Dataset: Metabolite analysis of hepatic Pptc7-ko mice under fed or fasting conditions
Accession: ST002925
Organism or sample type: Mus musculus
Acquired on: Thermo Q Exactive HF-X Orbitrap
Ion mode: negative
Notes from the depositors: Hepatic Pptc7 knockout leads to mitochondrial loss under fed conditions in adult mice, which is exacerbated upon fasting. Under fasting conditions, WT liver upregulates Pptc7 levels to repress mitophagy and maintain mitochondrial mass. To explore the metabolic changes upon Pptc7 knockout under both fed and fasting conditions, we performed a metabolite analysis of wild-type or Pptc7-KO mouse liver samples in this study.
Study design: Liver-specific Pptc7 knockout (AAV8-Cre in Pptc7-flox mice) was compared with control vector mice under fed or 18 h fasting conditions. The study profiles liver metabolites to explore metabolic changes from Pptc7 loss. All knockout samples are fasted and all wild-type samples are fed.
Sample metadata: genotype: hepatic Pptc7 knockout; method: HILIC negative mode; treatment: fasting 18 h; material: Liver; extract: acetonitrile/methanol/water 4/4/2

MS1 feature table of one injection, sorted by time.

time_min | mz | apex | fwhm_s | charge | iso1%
8.93 | 116.9714 | 9.8e5 | 8 | - | -
8.94 | 85.0033 | 1.0e6 | 2 | - | -
8.96 | 146.8493 | 9.2e5 | 4 | - | -
8.97 | 140.9859 | 8.9e5 | 15 | - | -
8.98 | 116.0244 | 2.0e6 | 15 | - | -
8.98 | 85.0033 | 9.7e5 | 4 | - | -
8.98 | 158.9880 | 5.8e5 | 92 | - | -
8.99 | 203.0224 | 2.7e6 | 58 | 1 | 7
8.99 | 283.0283 | 2.6e6 | 55 | - | -
8.99 | 167.9309 | 1.6e6 | 48 | - | -
8.99 | 374.9919 | 1.4e6 | 30 | - | -
8.99 | 305.0227 | 1.4e6 | 41 | - | -
8.99 | 381.0089 | 1.3e6 | 37 | - | -
8.99 | 359.0145 | 1.1e6 | 37 | - | -
8.99 | 99.0077 | 8.4e5 | 2 | - | -
8.99 | 365.0312 | 5.4e5 | 38 | - | -
8.99 | 456.9950 | 5.3e5 | 29 | - | -
9.00 | 224.9616 | 2.3e6 | 4 | - | -
9.00 | 119.9460 | 1.2e6 | 9 | - | -
9.00 | 141.9793 | 8.3e5 | 5 | - | -
9.02 | 120.0373 | 1.1e6 | 4 | - | -
9.03 | 160.0606 | 2.1e6 | 3 | 1 | 5
9.04 | 141.0461 | 8.3e5 | 23 | - | -
9.05 | 99.0077 | 9.7e5 | 3 | 1 | 7
9.05 | 148.0427 | 5.8e5 | 15 | - | -
9.06 | 201.0133 | 1.0e6 | 3 | - | -
9.06 | 74.0236 | 1.0e6 | 5 | - | -
9.06 | 198.0378 | 5.7e5 | 4 | - | -
9.07 | 85.0033 | 9.0e5 | 3 | - | -
9.08 | 119.9460 | 1.2e6 | 8 | - | -
9.09 | 116.0244 | 1.9e6 | 4 | - | -
9.11 | 140.9848 | 9.3e5 | 6 | - | -
9.12 | 99.0077 | 9.6e5 | 5 | - | -
9.13 | 143.0202 | 1.5e6 | 99 | - | -
9.13 | 146.0813 | 1.1e6 | 5 | - | -
9.14 | 116.0245 | 1.8e6 | 8 | - | -
9.14 | 174.9916 | 5.9e5 | 66 | - | -
9.16 | 120.0373 | 1.1e6 | 13 | - | -
9.17 | 140.9871 | 5.5e5 | 4 | - | -
9.19 | 85.0033 | 1.1e6 | 7 | - | -
9.20 | 116.9714 | 8.1e5 | 23 | - | -
9.20 | 296.0984 | 6.5e5 | 4 | - | -
9.21 | 108.9954 | 1.1e6 | 4 | - | -
9.22 | 85.0033 | 1.3e6 | 2 | - | -
9.22 | 99.0077 | 1.1e6 | 5 | - | -
9.23 | 296.1348 | 4.5e6 | 4 | 1 | 12
9.23 | 238.0928 | 3.3e6 | 31 | - | -
9.23 | 274.0607 | 2.7e6 | 6 | 1 | 10
9.23 | 75.0077 | 2.4e6 | 5 | - | -
9.23 | 140.9072 | 1.8e6 | 8 | - | -
9.23 | 129.0183 | 1.6e6 | 9 | 1 | 5
9.23 | 258.0830 | 1.6e6 | 5 | 1 | 10
9.23 | 255.0718 | 1.5e6 | 3 | 1 | 9
9.23 | 212.0590 | 9.8e5 | 6 | - | -
9.23 | 111.0077 | 9.5e5 | 28 | - | -
9.23 | 134.0462 | 8.1e5 | 17 | - | -
9.23 | 367.1049 | 7.5e5 | 4 | 1 | 17
9.23 | 269.0876 | 7.1e5 | 5 | 1 | 14
9.23 | 356.0638 | 6.1e5 | 7 | 1 | 15
9.23 | 187.1080 | 5.8e5 | 5 | - | -
9.23 | 190.0350 | 5.7e5 | 8 | - | -
9.23 | 350.0891 | 5.5e5 | 4 | - | -
9.23 | 218.0326 | 5.2e5 | 13 | 1 | 21
9.24 | 71.0127 | 3.6e6 | 15 | - | -
9.24 | 102.0550 | 1.4e6 | 5 | 1 | 6
9.24 | 117.0678 | 5.3e5 | 5 | - | -
9.25 | 98.0237 | 1.0e6 | 4 | - | -
9.25 | 326.1091 | 9.6e5 | 3 | 1 | 15
9.25 | 85.0284 | 9.1e5 | 9 | - | -
9.25 | 102.0186 | 9.0e5 | 11 | - | -
9.26 | 165.0331 | 6.4e5 | 6 | - | -
9.27 | 231.0230 | 7.3e5 | 3 | - | -
9.28 | 152.9949 | 1.6e6 | 4 | - | -
9.28 | 141.1232 | 1.3e6 | 10 | - | -
9.28 | 141.0479 | 6.2e5 | 10 | - | -
9.28 | 131.0340 | 5.8e5 | 23 | - | -
9.29 | 239.0768 | 3.9e6 | 15 | - | -
9.30 | 308.0984 | 6.1e5 | 4 | - | -
9.30 | 180.0587 | 5.3e5 | 12 | - | -
9.31 | 222.1341 | 3.1e6 | 8 | 1 | 12
9.31 | 84.9501 | 1.6e6 | 25 | - | -
9.31 | 143.0339 | 1.4e6 | 16 | - | -
9.31 | 378.2412 | 5.7e5 | 5 | 1 | 19
9.32 | 116.0244 | 1.8e6 | 5 | - | -
9.32 | 140.9855 | 8.2e5 | 4 | - | -
9.36 | 116.0244 | 1.7e6 | 7 | - | -
9.36 | 85.0284 | 8.7e5 | 7 | - | -
9.37 | 161.0446 | 2.8e6 | 17 | - | -
9.37 | 101.0234 | 2.6e6 | 16 | 1 | 6
9.37 | 220.9954 | 9.4e5 | 59 | - | -
9.37 | 221.0661 | 7.5e5 | 11 | 1 | 8
9.37 | 134.0462 | 7.4e5 | 8 | - | -
9.37 | 219.9770 | 7.3e5 | 57 | - | -
9.37 | 141.1262 | 5.3e5 | 5 | - | -
9.38 | 124.0064 | 7.0e5 | 3 | - | -
9.39 | 146.0449 | 2.6e6 | 4 | 1 | 6
9.40 | 262.0694 | 1.8e6 | 5 | 1 | 12
9.40 | 99.0077 | 1.0e6 | 8 | - | -
9.40 | 360.1297 | 6.8e5 | 6 | 1 | 17
9.40 | 338.0557 | 5.2e5 | 5 | - | -
